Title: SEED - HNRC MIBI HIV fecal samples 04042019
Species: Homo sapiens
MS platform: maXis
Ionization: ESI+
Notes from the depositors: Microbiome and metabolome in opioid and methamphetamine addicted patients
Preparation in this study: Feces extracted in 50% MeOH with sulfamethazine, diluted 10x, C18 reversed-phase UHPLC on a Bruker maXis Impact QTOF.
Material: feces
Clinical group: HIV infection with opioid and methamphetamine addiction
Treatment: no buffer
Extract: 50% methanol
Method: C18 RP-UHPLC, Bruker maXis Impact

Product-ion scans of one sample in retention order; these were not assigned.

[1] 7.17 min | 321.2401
321.2389: 999

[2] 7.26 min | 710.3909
710.3908: 999
133.0852: 80
708.4845: 40
708.8743: 29
652.4020: 29

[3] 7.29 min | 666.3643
666.3674: 999
277.2144: 78
664.4564: 55
133.0847: 43
128.9523: 40
147.0804: 39
339.2892: 38
663.4189: 33
607.3856: 32

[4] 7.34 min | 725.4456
725.4470: 999
392.1987: 26

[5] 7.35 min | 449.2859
449.2858: 999
149.0966: 146
199.0948: 69
431.3312: 57
156.0727: 54
80.9480: 49

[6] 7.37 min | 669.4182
669.4204: 999
667.4340: 242

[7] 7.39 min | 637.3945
637.3931: 999
133.0847: 11

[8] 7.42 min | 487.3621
487.3621: 999
165.0923: 60
80.9483: 39
431.2812: 38
233.1931: 38

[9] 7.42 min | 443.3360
443.3312: 999
165.0904: 75
137.0612: 54

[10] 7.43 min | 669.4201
669.4195: 999
667.4368: 206

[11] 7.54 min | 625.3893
622.0281: 999
623.0332: 259
540.0052: 128
625.3906: 103
477.9892: 41
558.0146: 34
475.9961: 30
393.9696: 23
541.0079: 23
413.9790: 22

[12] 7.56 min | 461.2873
461.2869: 999
225.0415: 235
281.0526: 154
299.0637: 152
405.2619: 124
223.0631: 108
127.0365: 87
155.0687: 67
207.0307: 56
226.0469: 51

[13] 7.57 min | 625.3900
622.0284: 999
623.0322: 252
540.0045: 120
625.3929: 105
477.9912: 44
558.0157: 37
455.9862: 33
541.0060: 29
393.9741: 29
475.9921: 28

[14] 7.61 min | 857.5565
857.5598: 999
854.5886: 15
853.5793: 10
855.5854: 9

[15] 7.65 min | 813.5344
813.5340: 999
552.5340: 28
810.5695: 25
811.5749: 13
133.0869: 9
184.0734: 9

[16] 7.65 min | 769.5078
769.5073: 999
766.5402: 9

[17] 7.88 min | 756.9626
756.9670: 999
133.0868: 47
89.0596: 44
233.1977: 30
177.1145: 25

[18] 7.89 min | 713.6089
713.6024: 999
84.0816: 416
695.5912: 303
124.0795: 167
129.1010: 163
166.0930: 151
304.2536: 105
696.5830: 101

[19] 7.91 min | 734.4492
734.4521: 999
133.0862: 55
89.0591: 39
199.0947: 23

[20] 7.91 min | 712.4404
712.4353: 999
133.0813: 52
695.5875: 47
147.1125: 45
130.0857: 40
129.1061: 39
84.0814: 37
304.2656: 35
696.5943: 30
89.0599: 30

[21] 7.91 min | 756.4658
756.4671: 999
177.1076: 67

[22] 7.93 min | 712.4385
712.4365: 999
129.1013: 123
147.1137: 86
84.0793: 73
695.5878: 58
603.5453: 56
130.0881: 44
133.0875: 38
475.4480: 31
177.1125: 29

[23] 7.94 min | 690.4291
690.4247: 999
550.5508: 27
128.9513: 25
177.1127: 23
89.0592: 20

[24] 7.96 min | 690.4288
690.4292: 999
133.0868: 42
550.5771: 37

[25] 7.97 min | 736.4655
308.0935: 999
179.0499: 607
165.0925: 432
233.0609: 204
162.0234: 202
309.0963: 146
291.0657: 76
734.9545: 54
310.0969: 50
245.0595: 48

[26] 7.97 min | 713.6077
713.6078: 999
84.0829: 258
129.1036: 165
695.6024: 107
604.5526: 104
130.0898: 82
147.1149: 81
603.5596: 77

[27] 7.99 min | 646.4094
646.4082: 999
133.0882: 27
89.0605: 15

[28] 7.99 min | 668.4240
668.4227: 999

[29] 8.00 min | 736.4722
308.0980: 999
179.0507: 709
165.0929: 522
133.0889: 146
162.0259: 134
233.0623: 133
309.1025: 127
306.2867: 109
734.4684: 107
177.1143: 85

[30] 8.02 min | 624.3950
622.0396: 999
540.0157: 110
624.3952: 102
477.9984: 43
558.0262: 30
476.0021: 27
393.9771: 22
455.9965: 20

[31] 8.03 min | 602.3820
602.3814: 999
89.0602: 31
128.9552: 26

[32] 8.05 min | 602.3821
602.3816: 999
599.3511: 20
89.0592: 19

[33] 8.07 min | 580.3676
580.3670: 999

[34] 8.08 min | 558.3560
558.3547: 999
556.3617: 116
185.9925: 104
124.9396: 58

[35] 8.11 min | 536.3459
536.3389: 999
164.0112: 499
120.9678: 383
497.2877: 90
476.2702: 67
287.1495: 63

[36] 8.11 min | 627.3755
625.4028: 999
397.2794: 597
627.3774: 536
624.0443: 232
253.0886: 218
398.2788: 145
129.1038: 66
130.0890: 61
147.1134: 55
625.5644: 46

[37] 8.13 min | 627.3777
625.4040: 999
397.2771: 400
627.3757: 354
624.0421: 165
398.2765: 104
253.0886: 88
624.3930: 42
473.3522: 37
625.0478: 34
474.3552: 33

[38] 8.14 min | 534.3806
120.9682: 999
164.0115: 833
151.0780: 317
534.3796: 130

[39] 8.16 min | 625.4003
622.0397: 999
623.0432: 244
540.0150: 129
625.4043: 72
477.9971: 43
558.0270: 38
393.9778: 29
541.0188: 25
476.0008: 24
415.9824: 22

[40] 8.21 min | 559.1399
559.1420: 999
223.0687: 113
357.0757: 100
356.0767: 53
225.0620: 47
269.0002: 40
301.0680: 37
301.2154: 37
283.0530: 33
281.0553: 32

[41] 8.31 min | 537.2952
537.2951: 999
535.2826: 484
164.0099: 126
509.2997: 116
282.2829: 91
120.9683: 84
142.0282: 74
355.0759: 65
507.2891: 59
285.0149: 57

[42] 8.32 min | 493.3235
493.3223: 999
473.3647: 200
491.3763: 116
474.3662: 65
243.1309: 53

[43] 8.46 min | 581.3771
581.3759: 999
397.3767: 60
381.3050: 47
80.9480: 41
184.8913: 38
337.2927: 34

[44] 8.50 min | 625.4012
622.0394: 999
623.0426: 238
540.0158: 126
625.4032: 78
477.9978: 45
558.0264: 38
476.0011: 33
393.9777: 31
541.0167: 26
455.9968: 24

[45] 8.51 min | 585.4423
109.1029: 999
119.0873: 305
159.1180: 251
582.3831: 229
197.1360: 217
145.1026: 210
171.1185: 201
175.1502: 191
133.1033: 188
221.1562: 185

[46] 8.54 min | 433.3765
151.0778: 999
152.0813: 148
191.1099: 119
123.0814: 51
177.0928: 28

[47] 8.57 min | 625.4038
622.0395: 999
623.0428: 257
540.0150: 115
625.4034: 76
477.9988: 55
558.0303: 47
393.9795: 33
476.0015: 29
413.9861: 27
541.0176: 22

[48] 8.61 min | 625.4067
622.0395: 999
623.0418: 224
540.0152: 127
625.4033: 95
477.9960: 50
558.0287: 37
476.0015: 30
541.0221: 28
455.9956: 24
393.9783: 22

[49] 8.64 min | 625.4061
622.0400: 999
623.0431: 264
540.0162: 128
625.4039: 77
477.9983: 55
558.0279: 43
393.9785: 42
541.0168: 29
476.0023: 29
413.9838: 24

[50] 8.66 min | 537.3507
537.3476: 999
142.0280: 145
397.4000: 79
161.1368: 62
242.8521: 57
282.2845: 52
135.1176: 49
398.3925: 48
356.0745: 38
208.0388: 33

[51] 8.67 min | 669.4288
669.4293: 999
667.5877: 43
654.5530: 41
95.0855: 40
184.8933: 40
436.2496: 36
128.9551: 34

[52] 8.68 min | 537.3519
537.3478: 999
142.0277: 214
282.2834: 121
397.3931: 94
147.1177: 75
161.1365: 61
215.1848: 56
184.8929: 55
355.0803: 53
135.1197: 46

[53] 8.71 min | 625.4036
622.0401: 999
623.0426: 262
540.0147: 135
625.4037: 98
477.9998: 46
476.0023: 33
558.0269: 33
393.9781: 30
455.9986: 23

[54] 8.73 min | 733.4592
733.4557: 999
133.0892: 114
102.0702: 99
264.2729: 66
184.0743: 63
730.4875: 62
731.4897: 59
311.1875: 53

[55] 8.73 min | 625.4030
622.0408: 999
623.0427: 259
540.0164: 128
625.4021: 91
477.9978: 49
558.0262: 35
476.0023: 26
541.0200: 24
393.9805: 21
413.9849: 20

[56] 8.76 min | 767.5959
357.2855: 999
358.2887: 260
339.2720: 53
321.2645: 39
488.2882: 35
359.2947: 33
215.1820: 32
161.1365: 28
195.1409: 25
221.1579: 24

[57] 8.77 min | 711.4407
711.4428: 999
692.5739: 193
693.5752: 121
708.4686: 89
233.1950: 81
694.5844: 70
709.5014: 55
277.2208: 54
708.9877: 41
133.0910: 38

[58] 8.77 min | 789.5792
789.5771: 999
630.4398: 305
631.4420: 172
113.0604: 132
394.2495: 132
787.6157: 85
632.4366: 63
787.5505: 56
479.3333: 55
89.0613: 52

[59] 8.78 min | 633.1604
633.1614: 999
357.0770: 104
355.0792: 50
223.0674: 44
299.0719: 33
358.0723: 31
225.0490: 30
224.0680: 29
267.0058: 25
283.0546: 25

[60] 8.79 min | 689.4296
689.4288: 999
668.5724: 750
669.5738: 345
670.5852: 73
128.0719: 60
686.4598: 42
633.1495: 30
233.1936: 30
277.2173: 27
686.9769: 25

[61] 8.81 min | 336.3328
336.3315: 999
81.0712: 119
154.1249: 75
184.8920: 75
112.0764: 70
147.1195: 61
123.0835: 59
98.0609: 57
280.2688: 49

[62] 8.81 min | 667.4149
667.4152: 999
524.5078: 56
664.4423: 41
277.2181: 35
664.9363: 35
89.0610: 19

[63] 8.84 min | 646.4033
646.4034: 999
184.8937: 91
233.1921: 68
171.1193: 47
588.4375: 47

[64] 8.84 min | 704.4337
704.4344: 999
623.8846: 70
184.0774: 66
475.4632: 48

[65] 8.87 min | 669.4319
669.4299: 999
525.5124: 81

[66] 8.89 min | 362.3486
362.3479: 999
184.8914: 77
81.0709: 74
121.1032: 73
95.0868: 72
79.0563: 69
128.1081: 49
80.9482: 46
109.1024: 46
81.0347: 45

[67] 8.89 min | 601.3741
601.3734: 999
184.8956: 17
233.1910: 16
103.0400: 14
242.8481: 10

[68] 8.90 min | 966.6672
966.6656: 999
254.2168: 39
963.6406: 32
117.0937: 27
255.2182: 27

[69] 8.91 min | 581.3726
579.3599: 999
579.8620: 774
581.3762: 371

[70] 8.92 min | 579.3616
579.3610: 999
233.1930: 17
277.2177: 12
123.1166: 10
577.3743: 10
551.3269: 10

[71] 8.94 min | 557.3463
557.3461: 999
233.1942: 25
228.1566: 22
184.8922: 18
284.8234: 15
89.0615: 14

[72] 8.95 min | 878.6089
878.6112: 999
254.2144: 11
339.0807: 7
255.2202: 7
857.6439: 6
859.6500: 5

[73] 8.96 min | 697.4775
697.4766: 999
682.5906: 307
695.5832: 80
683.6018: 61
694.5519: 53

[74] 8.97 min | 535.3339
535.3319: 999
495.3105: 122
282.2854: 101
184.8924: 74
177.0580: 62
496.3050: 40
299.3080: 36
242.8505: 33
267.0023: 33
142.0273: 31

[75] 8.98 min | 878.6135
878.6112: 999
254.2163: 17
117.0941: 16
874.5938: 16

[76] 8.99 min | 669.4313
669.4286: 999
109.1036: 44
237.9704: 43
184.8903: 42
667.4915: 38

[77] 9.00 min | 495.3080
495.3090: 999
493.3206: 434
184.8912: 31
492.3861: 26

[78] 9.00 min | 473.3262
361.1989: 999
305.1361: 840
362.2057: 299
249.0726: 263
417.2623: 164
306.1399: 127
307.1157: 58
471.3519: 48
363.1845: 45
473.3275: 43

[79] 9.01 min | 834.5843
834.5856: 999
832.6415: 11
415.2919: 10
177.1142: 8
369.3598: 6
776.5430: 6
102.0671: 6
631.4536: 6
831.5788: 6
146.0963: 6

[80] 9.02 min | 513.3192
142.9406: 999
513.3204: 310
142.0293: 109
184.8914: 98
283.2682: 72
176.0708: 66
144.9401: 63
80.9485: 45
511.3581: 40

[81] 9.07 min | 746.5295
746.5312: 999
746.2984: 5

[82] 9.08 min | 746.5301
746.5297: 999
493.3139: 5

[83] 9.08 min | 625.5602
622.0390: 999
623.0415: 436
540.0151: 154
115.0881: 80
624.0415: 78
477.9993: 72
393.9773: 59
558.0272: 55
383.3322: 47
625.5648: 47

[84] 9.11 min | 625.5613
622.0376: 999
623.0422: 476
540.0135: 207
115.0880: 105
624.0440: 96
477.9997: 81
625.5603: 73
558.0300: 63
365.3247: 50
476.0000: 47

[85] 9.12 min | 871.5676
871.5674: 999
164.9250: 36
868.6241: 18

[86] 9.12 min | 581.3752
581.3734: 999
164.9232: 102
142.9410: 64
184.8923: 43
242.8511: 33
558.0279: 27

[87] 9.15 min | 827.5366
827.5405: 999
674.4646: 42
566.5618: 42
675.4726: 34
164.9239: 22
567.5715: 17
113.0616: 16
134.0988: 14
222.8805: 14
133.0905: 13

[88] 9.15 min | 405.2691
405.2676: 999
184.8905: 59
154.1258: 55
155.1312: 48

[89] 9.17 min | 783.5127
783.5139: 999
142.9421: 12
522.5224: 11
133.0895: 9
89.0575: 9
264.8531: 8
781.5097: 8
285.8152: 8
177.1185: 8

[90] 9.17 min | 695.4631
695.4613: 999
264.8455: 118
164.9244: 80
693.4818: 70
692.5248: 46

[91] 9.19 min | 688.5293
179.0407: 999
196.0672: 602
160.0451: 396
594.4642: 298
580.5068: 284
566.4683: 217
548.4550: 211
475.4556: 205
178.0572: 186
120.0121: 179

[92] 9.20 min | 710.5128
710.5114: 999
218.0514: 135
164.9230: 69
142.9418: 44
694.5881: 35
262.2597: 31
602.4837: 23
695.5931: 21
309.2615: 20
173.0330: 20

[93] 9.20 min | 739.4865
739.4879: 999
164.9248: 28
736.5410: 21
737.5833: 13
401.3045: 9
737.5463: 9
306.2850: 8
736.4850: 8

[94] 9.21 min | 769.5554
769.5546: 999
488.2909: 28
164.9223: 20
148.0052: 15
766.5333: 12
767.5159: 11
767.5563: 11
401.3129: 10
742.8846: 9

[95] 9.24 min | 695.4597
695.4608: 999
414.3092: 122
135.1191: 39
142.9400: 34
321.2449: 33
339.2742: 30
415.3058: 28
693.5093: 27
107.0849: 23
190.9029: 22

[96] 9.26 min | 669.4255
669.4287: 999
652.5800: 233
359.0318: 193
357.2884: 139
341.0230: 138
653.5794: 128
430.0964: 62
429.0958: 51
281.0552: 50
221.0859: 43

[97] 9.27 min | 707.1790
707.1786: 999
357.0728: 70
705.4993: 48
164.9216: 44
694.5858: 44
427.3205: 43
524.5128: 39
283.0621: 36
184.8939: 33
223.0663: 31

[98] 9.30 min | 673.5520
355.2688: 999
309.2625: 416
337.2592: 316
356.2714: 310
670.4352: 133
245.1568: 131
310.2656: 98
338.2615: 87
357.2798: 77
145.1022: 73

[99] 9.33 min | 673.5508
355.2683: 999
309.2628: 462
337.2585: 267
670.4313: 243
356.2733: 231
310.2650: 148
149.1359: 127
245.1580: 108
652.5739: 104
227.1474: 100

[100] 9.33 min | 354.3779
354.3782: 999
284.2995: 428
285.3036: 68
102.0927: 23
88.0789: 19
144.1408: 17
225.0263: 16
